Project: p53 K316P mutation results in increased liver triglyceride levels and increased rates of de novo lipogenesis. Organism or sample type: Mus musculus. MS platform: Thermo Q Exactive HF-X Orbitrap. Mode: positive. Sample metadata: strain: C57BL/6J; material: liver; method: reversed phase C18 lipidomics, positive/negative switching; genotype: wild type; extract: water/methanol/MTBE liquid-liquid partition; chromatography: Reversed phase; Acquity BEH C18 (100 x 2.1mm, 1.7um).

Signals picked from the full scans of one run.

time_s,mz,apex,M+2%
73,358.2278,2.8e6,-
73,430.3682,1.4e6,-
73,321.1310,7.1e5,-
73,367.1985,5.6e5,-
74,372.2435,5.5e6,-
74,464.2835,2.0e6,-
74,446.3994,1.5e6,-
74,444.3836,1.4e6,-
74,398.1940,6.9e5,-
74,507.3407,6.2e5,-
74,347.2214,6.1e5,-
74,509.2997,6.0e5,-
75,537.3305,2.8e6,-
75,617.3215,2.5e6,-
75,521.3564,1.6e6,-
75,523.3156,1.4e6,-
75,535.3152,1.3e6,-
75,581.3565,8.1e5,-
75,567.3411,7.8e5,-
75,536.3477,7.6e5,-
75,564.3427,7.5e5,-
75,491.2885,7.3e5,-
75,547.3150,6.6e5,-
75,624.5306,5.8e5,-
77,384.2147,2.1e6,-
77,380.1833,1.6e6,-
77,307.2378,1.6e6,-
77,368.2396,1.4e6,-
77,551.3462,1.3e6,-
77,346.2526,1.1e6,-
77,337.1048,9.6e5,-
77,549.3305,9.6e5,-
77,381.2513,7.3e5,-
77,569.3570,7.3e5,-
77,340.1887,5.8e5,-
78,368.2199,9.8e6,6
78,366.2042,8.6e6,7
78,382.1990,3.1e6,-
78,395.2305,3.0e6,11
78,364.1885,2.7e6,-
78,539.3467,2.2e6,-
78,346.1780,1.2e6,-
78,525.3308,1.2e6,-
78,563.3460,8.8e5,-
79,505.3047,1.6e6,-
79,493.3043,1.2e6,-
79,553.3613,1.0e6,-
79,322.1778,8.9e5,-
81,348.1935,6.0e6,6
81,330.2038,1.1e6,-
81,370.2559,7.0e5,-
81,577.3614,6.6e5,-
82,370.2355,4.1e6,-
82,521.3352,3.9e6,-
82,519.3199,3.0e6,-
82,507.3201,2.1e6,-
82,324.1935,2.1e6,-
82,348.2136,2.0e6,-
82,326.2090,1.6e6,-
82,565.3621,1.2e6,-
82,540.3499,6.6e5,-
82,354.2223,6.5e5,-
82,324.2153,5.9e5,-
83,350.2093,1.1e7,6
83,350.2297,8.7e6,102
83,308.2201,4.0e6,-
83,379.2565,2.6e6,-
83,275.2005,2.2e6,-
83,366.2242,2.0e6,-
83,469.1622,1.5e6,-
83,495.3194,1.3e6,-
83,306.2041,1.1e6,-
83,326.2312,8.9e5,-
83,262.1777,8.0e5,-
83,533.3356,7.7e5,-
83,264.1934,7.5e5,-
83,535.3505,7.2e5,-
83,305.2221,6.6e5,-
83,567.3770,6.0e5,-
84,352.2455,1.0e7,-
84,291.1952,1.4e6,-
84,364.2086,1.2e6,-
84,477.3300,9.9e5,-
84,533.3557,5.7e5,-
86,332.2194,6.7e6,-
86,310.2364,4.5e6,-
86,479.3450,1.3e6,-
86,535.3720,1.1e6,-
86,509.3565,9.0e5,-
87,354.2612,8.4e6,4
87,503.3453,2.5e6,30
87,509.3348,1.8e6,-
87,320.2196,7.1e5,-
87,547.3715,6.5e5,-
87,492.3483,6.1e5,-
87,677.4716,6.0e5,-
88,493.3607,3.1e6,-
88,293.2109,2.9e6,-
88,477.3808,2.4e6,18
88,523.3722,1.8e6,-
